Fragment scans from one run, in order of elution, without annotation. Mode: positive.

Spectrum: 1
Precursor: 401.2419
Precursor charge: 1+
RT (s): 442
132.007 17,
156.007 11,
173.033 100,
343.189 12
END

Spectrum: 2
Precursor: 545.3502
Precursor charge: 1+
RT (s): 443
128.953 12,
146.982 20,
222.812 3,
235.063 4,
238.727 3,
261.043 22,
267.162 6,
279.054 20,
339.287 7,
340.292 8,
357.121 6,
361.804 3,
485.264 6,
486.268 12,
488.170 4,
489.215 100,
508.246 3
END

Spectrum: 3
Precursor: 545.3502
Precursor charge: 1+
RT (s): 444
461.244 4,
463.284 7,
485.274 10,
486.365 42,
487.258 15,
488.421 11,
489.243 100,
490.387 10,
527.080 3,
528.057 9
END

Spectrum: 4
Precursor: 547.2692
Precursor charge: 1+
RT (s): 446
184.139 61,
185.066 6,
250.190 6,
320.306 4,
335.267 5,
399.332 5,
409.348 3,
434.419 3,
435.404 3,
462.151 17,
465.229 14,
471.332 3,
475.384 5,
486.426 9,
487.344 39,
488.321 19,
489.262 17,
490.308 5,
501.346 3,
512.351 3,
528.432 47,
529.417 100,
530.375 62,
538.057 6
END

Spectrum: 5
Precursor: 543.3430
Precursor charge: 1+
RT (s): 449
351.408 3,
419.469 4,
436.900 9,
458.149 6,
461.081 10,
483.265 8,
485.317 34,
487.153 100,
526.482 4,
534.808 4
END

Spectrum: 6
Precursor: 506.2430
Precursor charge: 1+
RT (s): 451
419.423 5,
446.285 4,
447.215 3,
489.131 100,
498.112 3
END

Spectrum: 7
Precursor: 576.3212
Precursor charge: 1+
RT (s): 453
93.044 6,
104.107 53,
108.927 5,
111.949 5,
173.189 5,
377.092 17,
433.154 40,
458.733 5,
459.249 100,
518.322 54
END

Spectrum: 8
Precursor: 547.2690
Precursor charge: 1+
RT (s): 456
487.217 22,
488.257 4,
489.157 10,
490.014 7,
491.231 100,
503.054 5,
528.392 15,
529.436 29,
530.390 16,
539.550 4
END

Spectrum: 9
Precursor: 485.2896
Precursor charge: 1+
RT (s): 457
133.060 100,
139.108 4,
147.047 9,
151.160 3,
169.057 16,
187.064 7,
279.153 5,
285.165 3,
303.300 4,
333.146 17,
335.154 9,
351.158 38,
467.242 5
END

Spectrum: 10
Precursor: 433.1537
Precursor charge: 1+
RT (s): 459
215.140 12,
223.059 9,
244.967 11,
271.214 7,
279.075 29,
321.005 30,
335.133 67,
377.064 100
END

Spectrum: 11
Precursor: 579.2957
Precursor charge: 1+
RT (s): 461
255.250 5,
281.009 5,
301.219 9,
331.863 4,
361.199 4,
435.289 17,
438.389 8,
441.499 10,
442.805 7,
465.189 80,
476.898 7,
494.409 8,
495.131 10,
497.200 21,
498.250 5,
503.360 6,
519.213 28,
520.524 29,
521.391 58,
522.545 5,
523.306 100,
524.211 4,
535.028 15,
560.742 7,
561.433 22,
562.308 17,
570.590 5,
573.051 9
END

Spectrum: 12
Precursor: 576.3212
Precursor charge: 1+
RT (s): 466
237.270 15,
323.225 24,
337.247 39,
338.162 17,
433.067 41,
435.496 19,
449.734 15,
474.787 18,
491.040 93,
492.102 29,
494.226 42,
495.105 90,
500.045 16,
513.121 19,
514.473 37,
515.348 79,
516.309 66,
517.056 64,
518.296 90,
519.174 37,
526.237 19,
532.095 26,
532.970 28,
540.295 35,
548.469 23,
558.529 100,
559.501 70,
567.293 20
END

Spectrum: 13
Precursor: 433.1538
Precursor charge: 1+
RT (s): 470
215.110 9,
223.112 10,
245.082 6,
271.211 5,
275.280 3,
279.127 25,
280.125 3,
289.228 4,
321.075 30,
322.922 10,
335.157 37,
351.077 5,
373.225 4,
375.229 11,
377.088 100,
378.242 4,
415.347 17,
416.310 8,
424.895 4
END

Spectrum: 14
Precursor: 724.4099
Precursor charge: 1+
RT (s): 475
242.105 7,
371.263 8,
437.425 5,
442.337 4,
468.286 7,
533.080 10,
534.198 17,
548.310 8,
632.247 14,
636.157 5,
637.359 100,
638.233 24,
640.701 5,
642.957 24,
659.219 22,
660.884 11,
665.117 4,
666.267 14,
673.744 5,
674.540 5,
679.466 6,
690.548 10,
691.680 4,
694.704 12,
695.313 7,
706.582 26,
707.417 30,
717.912 19
END

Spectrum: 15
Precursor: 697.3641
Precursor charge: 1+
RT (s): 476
573.231 5,
599.512 4,
637.307 34,
638.293 12,
659.256 100,
660.318 19,
667.603 7,
688.269 5
END

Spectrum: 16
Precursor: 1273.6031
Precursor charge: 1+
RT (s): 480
469.038 3,
525.158 16,
581.250 39,
637.282 100
END

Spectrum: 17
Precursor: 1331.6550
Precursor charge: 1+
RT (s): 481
592.123 20,
659.411 8,
694.315 4,
989.279 17,
1013.313 100,
1014.014 25,
1120.011 28,
1267.019 9,
1273.430 7,
1274.327 9,
1281.946 14,
1295.624 22,
1301.033 30,
1313.670 5
END

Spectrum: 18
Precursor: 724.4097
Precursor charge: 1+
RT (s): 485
383.366 39,
519.037 27,
520.239 20,
534.033 23,
537.337 27,
566.363 19,
621.227 74,
623.501 31,
625.509 35,
626.602 26,
637.190 63,
638.475 26,
639.797 99,
641.526 34,
642.728 42,
659.449 70,
660.390 22,
661.011 19,
663.716 25,
665.400 38,
666.176 29,
675.574 100,
690.604 68,
692.526 73,
693.612 50,
705.421 24,
706.210 58,
707.555 60
END

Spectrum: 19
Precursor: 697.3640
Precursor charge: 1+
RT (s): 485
310.299 3,
508.226 8,
525.270 5,
531.262 6,
548.543 5,
596.487 3,
597.553 4,
599.578 54,
612.023 3,
613.153 13,
615.313 7,
616.100 8,
621.426 7,
637.141 100,
638.367 38,
639.354 8,
641.361 3,
659.423 59,
660.354 13,
661.307 5,
667.700 13,
670.808 7,
679.105 11,
680.571 12,
694.898 3
END

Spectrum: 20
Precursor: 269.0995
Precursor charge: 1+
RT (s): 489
115.157 8,
123.122 8,
127.106 4,
141.091 5,
177.014 3,
187.154 6,
195.108 3,
205.258 5,
209.199 23,
211.137 10,
213.273 4,
227.187 12,
230.003 3,
233.255 15,
251.196 100,
252.312 5
END

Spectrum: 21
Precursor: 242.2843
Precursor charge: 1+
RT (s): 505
57.077 89,
85.119 100,
224.182 4,
225.231 5
END

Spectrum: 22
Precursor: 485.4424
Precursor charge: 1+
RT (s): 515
230.191 100,
360.299 3,
399.905 3,
401.093 8,
409.484 7,
424.365 4,
425.332 7,
426.141 4,
427.090 6,
428.161 3,
440.951 3,
443.238 20,
467.331 6,
468.238 5,
476.442 4
END

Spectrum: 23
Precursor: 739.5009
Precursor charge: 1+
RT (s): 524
170.056 23,
191.144 5,
213.125 12,
214.129 7,
219.175 100,
303.167 33,
492.209 3,
493.214 7,
521.334 82,
532.279 11,
533.281 23,
548.274 25,
549.277 59,
682.349 5,
683.350 26,
721.484 5
END

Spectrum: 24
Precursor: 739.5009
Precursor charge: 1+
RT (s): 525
170.013 3,
203.124 4,
219.184 38,
303.198 11,
521.242 100,
522.344 7,
532.302 5,
533.268 14,
548.304 15,
549.211 42,
550.305 7,
654.105 5,
655.111 6,
657.133 4,
683.512 21,
721.598 6
END

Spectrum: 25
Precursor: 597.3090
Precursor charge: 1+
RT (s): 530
219.232 4,
243.100 4,
295.212 8,
357.173 5,
363.266 5,
373.163 6,
387.332 5,
415.009 5,
419.163 5,
423.210 6,
455.140 100,
456.200 5,
490.523 13,
498.920 6,
499.591 7,
507.369 37,
512.007 21,
512.924 12,
515.159 29,
535.999 9,
537.199 18,
539.137 40,
552.862 10,
557.042 5,
561.382 5,
562.521 5,
578.981 26,
579.840 11
END

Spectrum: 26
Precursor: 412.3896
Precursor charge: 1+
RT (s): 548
128.953 14,
133.983 8,
171.006 13,
189.016 25,
227.915 6,
285.344 6,
287.781 6,
295.194 54,
296.200 8,
301.141 100,
313.205 22,
367.716 6,
371.220 32,
376.944 6,
393.040 6
END

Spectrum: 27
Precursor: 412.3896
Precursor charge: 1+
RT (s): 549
295.199 14,
301.196 20,
313.311 4,
315.297 4,
319.359 3,
326.951 11,
353.265 56,
354.306 37,
355.282 14,
356.309 15,
367.375 7,
370.363 11,
371.216 100,
377.448 6,
384.368 3,
385.192 3,
394.321 24,
395.318 43
END

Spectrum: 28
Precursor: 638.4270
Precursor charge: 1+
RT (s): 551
165.031 14,
241.061 7,
297.126 7,
298.128 6,
353.188 52,
354.191 70,
393.089 4,
525.223 5,
526.158 4,
526.224 24,
581.284 12,
582.224 12,
582.289 100
END

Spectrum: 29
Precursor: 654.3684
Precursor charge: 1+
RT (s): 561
226.918 11,
301.263 7,
310.309 5,
327.039 29,
344.992 14,
428.973 4,
501.212 3,
536.515 3,
550.232 6,
569.328 24,
572.450 21,
573.282 13,
578.004 3,
586.335 4,
589.808 5,
593.340 14,
594.200 9,
595.949 12,
597.223 10,
599.540 3,
610.583 3,
611.986 4,
623.551 7,
636.489 17,
637.371 100
END

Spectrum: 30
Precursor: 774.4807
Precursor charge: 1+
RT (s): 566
510.041 13,
556.162 12,
589.682 19,
647.474 12,
675.369 9,
687.190 11,
689.170 100,
690.331 15,
692.342 63,
693.312 40,
707.268 14,
712.202 9,
713.135 15,
714.375 58,
715.215 26,
716.426 28,
717.281 16,
718.464 18,
730.032 17,
731.224 18,
732.628 28,
738.015 21,
745.000 13,
747.321 12,
748.172 10,
755.630 20,
756.417 28,
757.563 28
END

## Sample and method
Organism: Homo sapiens
MS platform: LTQ Orbitrap Velos
Strain: Huh7 cell line
Time: 24 h post infection
Material: cultured cells (lipid extract)
Treatment: mock infection
Method: positive ion mode lipidomics, LC-MS/MS
Study: A global lipid map defines a network essential for Zika virus replication
MassIVE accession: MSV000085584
